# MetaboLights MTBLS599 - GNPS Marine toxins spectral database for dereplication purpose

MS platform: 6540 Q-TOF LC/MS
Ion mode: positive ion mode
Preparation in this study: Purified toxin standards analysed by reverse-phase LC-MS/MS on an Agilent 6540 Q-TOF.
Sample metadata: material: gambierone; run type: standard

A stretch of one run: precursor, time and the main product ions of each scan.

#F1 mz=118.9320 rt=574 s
   Product m/z     norm. int.
        62.928            999
        64.926            437
        77.038            141
        90.975             66
        79.054             55
        91.052             53
        67.054             51
        72.937             50
        65.038             47

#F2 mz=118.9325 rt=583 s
   Product m/z     norm. int.
        62.928            999
        64.926            467
        77.037            150
        90.976            104
        91.053             95
        72.937             68
        79.053             62
       107.045             59
        89.059             53
        71.929             52
       106.949             48

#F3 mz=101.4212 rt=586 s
   Product m/z     norm. int.
        62.928            999
        64.926            430
        77.038            180
        90.976             89
        91.053             78
        65.037             69
        81.069             56
        72.938             52
        73.028             49

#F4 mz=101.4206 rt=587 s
   Product m/z     norm. int.
        62.928            999
        64.927            448
        77.037            176
        90.975             98
        71.048             58
        72.937             54
        65.038             51
        91.053             47
        73.028             47
        79.053             47

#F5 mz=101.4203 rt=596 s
   Product m/z     norm. int.
        62.928            999
        64.926            377
        77.038            227
        67.053             99
        91.053             79
        79.053             72
        90.976             52
        65.039             50

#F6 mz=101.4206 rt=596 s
   Product m/z     norm. int.
        62.928            999
        64.927            315
        77.038            155
        91.053             91
        81.069             84
        90.976             60
        79.054             59
        67.054             55
        89.058             48
        72.936             47

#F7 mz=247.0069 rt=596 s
   Product m/z     norm. int.
        62.928            999
        64.926            328
        77.037            155
        67.053             90
        79.053             87
        90.976             87
        91.052             74
        65.038             69
       158.963             68
       139.914             53
       109.065             52
       190.910             52
        95.084             50

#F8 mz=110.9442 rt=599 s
   Product m/z     norm. int.
        62.928            999
        64.926            391
        77.038            177
        91.053            130
        90.976             85
        79.053             79
        67.054             58
        69.069             57
        68.048             56
